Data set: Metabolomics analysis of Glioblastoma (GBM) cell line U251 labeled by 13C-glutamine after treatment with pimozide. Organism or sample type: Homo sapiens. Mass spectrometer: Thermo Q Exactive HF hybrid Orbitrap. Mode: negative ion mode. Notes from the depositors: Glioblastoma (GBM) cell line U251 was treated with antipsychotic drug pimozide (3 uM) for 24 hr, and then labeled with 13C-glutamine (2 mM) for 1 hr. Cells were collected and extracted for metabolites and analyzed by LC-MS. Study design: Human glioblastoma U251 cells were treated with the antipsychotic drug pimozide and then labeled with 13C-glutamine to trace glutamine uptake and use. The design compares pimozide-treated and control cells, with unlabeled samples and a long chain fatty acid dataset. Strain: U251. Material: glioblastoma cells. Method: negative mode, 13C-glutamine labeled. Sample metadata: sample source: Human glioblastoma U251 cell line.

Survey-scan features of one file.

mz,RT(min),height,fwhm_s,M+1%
480.309,5.05,1.5e5,3,29
177.903,5.05,2.8e5,6,-
256.822,5.05,2.1e5,15,-
160.842,5.05,1.8e5,11,-
478.293,5.05,2.2e5,2,-
185.007,5.05,2.7e5,12,-
162.839,5.05,1.6e5,12,-
169.834,5.06,4.0e5,14,-
315.833,5.06,3.3e5,6,-
167.837,5.06,3.1e5,14,-
317.830,5.06,2.5e5,6,-
253.827,5.06,1.8e5,15,-
213.880,5.06,6.8e5,6,-
171.832,5.06,2.1e5,14,-
205.072,5.06,1.5e5,11,-
221.842,5.06,1.1e5,15,-
151.007,5.07,1.6e5,2,20
225.044,5.07,1.4e5,2,-
245.971,5.08,1.3e5,3,-
209.041,5.10,2.2e5,3,-
196.853,5.10,1.7e5,4,-
194.856,5.10,1.6e5,4,-
236.060,5.10,2.4e5,4,-
299.055,5.10,1.5e5,3,-
282.841,5.11,2.7e5,4,5
222.830,5.11,2.4e5,3,-
224.827,5.11,2.2e5,3,-
160.062,5.11,7.8e5,3,7
190.072,5.11,3.3e5,13,6
207.919,5.11,1.3e5,3,-
247.892,5.12,3.4e5,2,-
162.914,5.12,2.4e5,2,-
221.875,5.12,3.7e5,2,-
223.872,5.12,2.8e5,2,-
62.985,5.12,1.1e5,3,-
248.893,5.12,2.0e5,1,-
244.896,5.12,1.9e5,2,-
178.018,5.12,1.8e5,8,-
150.890,5.12,1.5e5,4,-
246.895,5.12,1.4e5,2,-
239.903,5.12,1.2e5,2,-
214.880,5.12,8.8e5,3,-
200.057,5.12,6.1e5,2,9
110.976,5.12,5.6e5,2,-
353.049,5.12,4.6e5,2,23
287.985,5.12,4.2e5,3,-
63.992,5.12,2.3e5,2,-
129.976,5.12,2.1e5,3,-
216.877,5.13,3.2e5,3,-
210.008,5.13,2.5e5,5,-
289.980,5.13,1.5e5,3,-
309.860,5.13,1.2e5,2,-
103.004,5.13,1.2e6,3,-
189.858,5.14,1.6e5,3,-
187.861,5.14,2.7e5,6,-
173.046,5.15,1.5e5,3,-
195.811,5.17,3.9e5,18,-
199.805,5.17,2.3e5,18,-
197.808,5.17,5.0e5,18,-
136.991,5.18,7.0e5,2,-
209.047,5.18,3.0e5,11,9
72.993,5.19,2.0e5,21,-
153.001,5.20,2.1e5,14,-
237.044,5.21,2.6e5,7,-
347.103,5.22,4.0e5,20,-
211.008,5.23,1.5e5,3,-
102.976,5.23,1.2e5,9,-
171.009,5.23,1.9e5,10,-
291.883,5.25,1.4e5,31,-
203.056,5.26,2.1e5,7,-
302.066,5.27,2.5e5,2,-
204.944,5.27,3.8e5,64,-
312.094,5.27,5.6e5,2,14
197.012,5.27,4.8e5,3,7
98.972,5.27,3.9e5,25,-
145.051,5.27,1.8e5,6,-
144.978,5.27,1.7e5,12,-
156.998,5.28,2.4e5,3,-
306.058,5.28,9.2e5,3,10
360.997,5.28,1.6e5,3,24
399.071,5.28,6.8e5,2,15
156.006,5.29,1.5e5,3,-
151.007,5.29,1.3e5,3,-
119.035,5.30,6.1e5,5,-
524.298,5.33,2.1e5,3,27
171.043,5.33,2.2e5,3,-
174.041,5.33,1.2e5,9,-
181.072,5.33,5.0e5,3,7
522.283,5.34,2.1e5,3,-
257.012,5.34,2.5e5,4,13
162.931,5.35,1.2e5,11,-
160.935,5.35,5.9e5,8,-
238.913,5.35,2.1e5,11,-
621.305,5.37,2.0e5,3,33
159.939,5.37,1.5e5,8,-
305.044,5.37,1.2e5,27,-
240.910,5.37,1.2e5,37,-
599.319,5.38,2.6e5,3,32
189.040,5.39,9.6e5,6,8
185.013,5.40,1.5e5,2,-
190.072,5.40,1.0e6,5,-
597.304,5.40,2.3e5,3,30
195.033,5.41,4.0e5,9,11
111.009,5.43,3.6e5,4,-
160.954,5.43,1.4e5,58,-
220.028,5.43,1.2e5,7,-
85.029,5.43,2.3e5,4,-
201.999,5.43,2.8e5,5,-
174.023,5.44,1.7e5,3,-
223.028,5.44,3.4e5,5,9
137.028,5.46,1.2e5,16,-
133.014,5.48,3.1e5,19,-
218.067,5.49,6.3e5,18,-
209.013,5.49,3.4e5,5,-
134.047,5.56,1.1e6,3,-
245.947,5.57,1.7e5,38,-
146.028,5.58,7.4e5,6,-
181.018,5.58,5.3e5,4,-
182.997,5.58,3.8e5,4,-
273.890,5.58,2.4e5,23,-
210.901,5.58,1.3e5,18,-
71.014,5.58,1.2e5,11,-
177.903,5.60,6.1e5,38,-
175.025,5.60,4.8e5,20,-
122.976,5.60,1.9e5,32,-
229.937,5.60,1.4e5,35,-
232.933,5.60,3.4e5,37,-
192.911,5.60,1.1e5,29,-
187.942,5.60,4.5e5,37,-
196.902,5.61,2.4e5,25,-
195.905,5.61,3.3e5,37,-
662.102,5.63,1.9e5,32,-
254.881,5.65,1.3e5,3,-
361.780,5.65,1.3e5,3,-
326.918,5.65,1.2e5,3,28
301.769,5.65,5.9e5,3,-
257.733,5.65,2.4e5,2,-
211.786,5.65,2.2e5,4,-
180.813,5.65,2.0e5,4,-
222.764,5.65,1.5e5,2,-
180.842,5.65,1.4e5,3,-
178.844,5.65,1.4e5,3,-
227.970,5.65,4.3e5,3,-
225.972,5.65,4.0e5,3,-
178.815,5.65,3.9e5,4,-
215.781,5.65,3.2e5,4,-
176.817,5.65,2.3e5,4,-
206.789,5.65,1.4e5,3,-
299.771,5.66,3.7e5,3,-
303.766,5.66,2.9e5,3,-
259.731,5.66,2.2e5,2,-
213.784,5.66,4.5e5,4,-
180.981,5.69,1.2e5,4,-
209.045,5.69,2.9e5,22,-
228.968,5.69,1.4e5,7,-
165.019,5.69,4.9e5,24,-
116.035,5.69,4.6e5,8,-
276.054,5.69,3.2e5,6,-
266.943,5.69,1.2e5,21,-
245.971,5.70,3.4e5,7,14
98.025,5.70,2.7e5,9,-
173.056,5.70,1.5e5,7,-
293.099,5.70,1.1e5,4,-
270.910,5.70,1.7e5,8,19
74.025,5.70,1.4e5,8,-
354.031,5.70,1.3e5,6,-
303.050,5.71,1.4e5,3,-
267.073,5.72,1.2e6,3,12
223.028,5.72,2.1e5,4,-
131.035,5.73,2.2e5,10,-
218.962,5.73,1.8e5,60,9
173.829,5.73,1.5e5,6,-
174.955,5.73,1.2e5,43,-
287.984,5.73,1.2e5,9,-
171.831,5.74,5.8e5,6,-
169.834,5.74,1.1e6,6,-
167.837,5.75,8.3e5,6,-
155.010,5.75,4.9e5,3,-
170.833,5.75,1.5e5,8,-
167.002,5.75,8.6e5,5,-
111.020,5.75,3.5e5,4,-
315.833,5.76,1.1e6,37,13
215.876,5.76,5.6e5,39,-
369.860,5.76,1.4e5,6,-
297.822,5.76,1.1e5,5,-
319.827,5.77,2.2e5,7,9
171.009,5.77,1.9e5,22,-
228.980,5.78,3.6e5,9,12
299.021,5.78,1.5e5,9,-
187.072,5.79,1.7e5,8,-
267.016,5.80,1.9e5,9,-
211.028,5.80,1.8e5,4,-
215.032,5.80,1.2e5,7,-
244.005,5.80,8.2e5,3,8
167.018,5.80,6.0e5,21,-
162.023,5.80,5.0e5,11,-
262.962,5.80,3.5e5,5,-
207.049,5.80,2.5e5,3,-
227.985,5.80,1.7e5,5,-
193.027,5.80,1.2e5,5,-
310.001,5.80,1.1e5,3,-
232.059,5.81,5.8e5,3,13
130.051,5.81,5.5e5,4,-
147.044,5.81,4.3e5,2,-
260.059,5.81,2.9e5,3,-
181.018,5.81,2.9e5,4,-
302.966,5.81,2.9e5,3,-
191.056,5.81,1.5e5,5,-
304.962,5.81,1.9e5,4,14
195.013,5.81,1.5e5,11,-
222.030,5.81,1.1e5,3,-
324.913,5.81,5.4e5,3,15
156.866,5.81,1.8e5,11,-
417.064,5.81,1.7e5,3,-
269.054,5.81,1.6e5,2,-
328.906,5.81,1.2e5,2,-
176.056,5.81,3.1e5,4,-
302.990,5.81,1.2e5,7,-
332.893,5.82,1.5e5,6,-
151.874,5.82,1.3e5,3,-
307.953,5.83,1.3e5,6,-
69.009,5.84,2.1e5,82,-
159.030,5.84,2.1e5,9,-
179.841,5.86,7.0e5,4,-
176.837,5.86,4.1e5,4,9
270.910,5.86,1.1e5,4,-
260.815,5.86,4.7e5,5,-
196.811,5.86,8.1e5,5,-
203.799,5.86,3.9e5,5,-
183.834,5.86,1.9e5,4,-
182.871,5.86,1.6e5,3,-
207.836,5.86,1.5e5,4,-
175.840,5.86,1.4e5,4,-
173.843,5.86,1.5e5,4,-
319.826,5.86,1.3e5,4,-
198.808,5.87,1.0e6,5,-
167.837,5.87,5.1e5,3,-
171.832,5.87,3.7e5,3,-
205.840,5.87,1.8e5,4,-
157.037,5.87,1.4e5,3,-
169.834,5.87,7.3e5,3,-
232.853,5.87,4.1e5,5,-
177.845,5.87,1.7e5,5,-
329.856,5.87,1.5e5,4,-
181.837,5.87,6.0e5,4,-
327.859,5.87,1.9e5,4,-
219.077,5.87,1.5e5,11,-
196.877,5.87,1.5e5,5,-
202.802,5.87,1.1e5,4,-
234.850,5.87,3.3e5,4,-
261.812,5.88,9.7e5,5,-
223.839,5.88,1.3e5,5,-
243.062,5.90,1.7e5,3,-
92.928,5.91,3.1e5,10,-
94.925,5.91,2.3e5,10,-
210.931,5.92,4.8e5,4,-
276.017,5.92,1.4e5,3,-
167.018,5.92,6.7e5,5,-
189.039,5.92,6.7e5,4,9
302.966,5.92,4.9e5,3,18
290.928,5.92,4.9e5,3,10
187.043,5.92,4.0e5,58,22
207.049,5.92,3.5e5,3,-
198.074,5.92,3.1e5,3,-
267.016,5.92,2.4e5,4,-
294.922,5.92,1.6e5,3,-
233.048,5.92,1.6e5,72,-
211.028,5.92,1.5e5,4,-
145.051,5.92,1.4e5,14,-
195.905,5.92,1.4e5,7,-
338.943,5.92,1.3e5,2,-
194.029,5.92,1.2e5,12,-
208.934,5.92,8.5e5,4,-
297.822,5.92,1.8e5,3,-
232.932,5.92,1.8e5,13,-
218.067,5.92,1.5e5,4,-
181.018,5.93,1.6e5,4,-
150.007,5.93,1.1e5,3,-
195.013,5.93,2.0e5,4,-
335.796,5.93,1.9e5,5,-
333.799,5.93,1.9e5,5,-
226.075,5.93,1.5e5,3,-
299.819,5.93,1.3e5,5,-
114.056,5.95,1.3e5,11,-
214.880,5.96,1.3e5,17,-
291.882,5.96,1.2e5,4,-
232.854,5.97,3.3e5,4,-
196.877,5.97,1.2e5,4,-
181.838,5.97,2.4e5,4,-
253.826,5.97,1.1e6,6,-
234.850,5.98,2.3e5,4,-
169.834,5.98,6.2e5,3,-
171.832,5.98,3.2e5,3,-
167.837,5.98,4.5e5,3,-
219.845,5.99,8.6e5,6,-
315.833,5.99,7.8e5,4,12
221.842,5.99,5.4e5,5,-
64.205,5.99,2.2e5,4,-
319.826,5.99,1.9e5,4,-
223.839,5.99,1.2e5,5,-
405.837,5.99,1.2e5,5,-
369.860,5.99,1.6e5,6,-
371.857,5.99,1.2e5,7,-
72.993,5.99,1.6e5,13,-
124.991,5.99,1.8e5,3,-
271.069,6.01,2.3e5,3,-
299.070,6.01,1.6e5,3,-
105.019,6.02,1.6e5,15,-
175.025,6.02,3.0e5,10,-
228.980,6.03,3.5e5,13,-
341.000,6.04,1.2e5,7,-
98.972,6.04,4.9e5,36,-
169.014,6.04,2.8e5,14,-
176.045,6.04,1.9e5,8,-
115.040,6.04,1.6e5,24,-
263.023,6.04,1.5e5,8,-
217.083,6.04,1.9e5,7,-
166.051,6.04,1.1e5,7,-
141.985,6.04,1.1e5,15,-
71.014,6.04,1.3e5,8,-
299.022,6.04,1.3e5,6,-
198.075,6.05,3.1e5,3,-
209.045,6.05,3.1e5,6,6
189.039,6.05,6.3e5,4,-
290.928,6.05,2.6e5,3,-
292.925,6.05,2.5e5,3,-
226.075,6.05,1.8e5,3,-
187.942,6.06,2.5e5,13,-
142.982,6.06,3.1e5,15,-
207.049,6.06,3.0e5,3,-
227.985,6.06,1.6e5,13,-
329.021,6.06,1.4e5,4,16
212.927,6.06,1.1e5,12,-
165.019,6.06,3.6e5,13,-
297.823,6.06,1.5e5,4,-
144.978,6.07,2.1e5,37,-
135.018,6.08,2.3e5,7,-
86.008,6.08,1.5e5,14,-
127.001,6.09,4.7e5,46,-
215.936,6.09,1.2e5,8,-
317.830,6.10,4.5e5,3,-
128.960,6.10,3.2e5,55,-
334.882,6.10,2.1e5,3,-
319.826,6.10,1.4e5,2,-
219.845,6.10,8.2e5,4,-
221.842,6.10,5.6e5,3,-
260.815,6.11,4.4e5,3,-
171.831,6.11,2.3e5,3,-
266.087,6.11,1.2e5,3,-
336.879,6.11,2.0e5,3,-
327.859,6.11,1.3e5,3,-
261.812,6.11,9.1e5,4,4
295.852,6.11,2.6e5,2,-
234.850,6.11,2.4e5,3,-
329.856,6.11,1.3e5,2,-
232.853,6.12,3.2e5,3,-
293.855,6.12,3.1e5,2,-
151.061,6.12,1.2e5,3,-
69.009,6.13,1.9e5,3,-
182.871,6.13,1.8e5,3,-
104.954,6.13,1.3e5,9,-
132.012,6.13,4.0e5,4,-
181.837,6.14,1.1e6,6,-
184.868,6.15,1.4e5,2,-
183.834,6.16,3.7e5,6,-
217.083,6.16,1.3e5,1,-
187.037,6.16,5.1e5,4,-
265.018,6.16,2.1e5,13,-
282.084,6.17,8.3e5,4,8
175.025,6.17,1.4e5,4,-
189.035,6.17,1.4e5,2,-
207.836,6.17,5.6e5,6,-
209.833,6.17,1.7e5,3,-
263.023,6.17,1.6e5,4,-
205.840,6.18,6.1e5,6,-
162.023,6.18,3.3e5,6,-
203.799,6.18,9.3e5,9,-
227.985,6.19,3.7e5,4,-
71.014,6.19,1.6e5,2,-
134.865,6.19,1.1e6,25,-
136.863,6.19,3.9e5,25,-
114.019,6.19,1.5e5,4,-
170.833,6.19,1.5e5,2,-
175.839,6.19,5.2e5,9,-
178.834,6.19,2.2e5,6,-
161.045,6.19,1.3e5,2,-
228.981,6.19,3.5e5,3,-
245.078,6.19,2.3e5,4,-
209.012,6.19,2.0e5,2,-
369.131,6.19,1.7e5,1,-
195.033,6.19,4.1e5,6,-
261.966,6.19,3.2e5,4,-
244.995,6.19,2.7e5,3,-
170.848,6.19,2.6e5,9,-
338.943,6.19,1.8e5,3,-
181.017,6.19,1.5e5,4,-
309.112,6.20,7.3e5,3,10
130.051,6.20,6.7e5,5,-
177.845,6.20,2.1e5,9,-
247.093,6.20,1.6e5,2,-
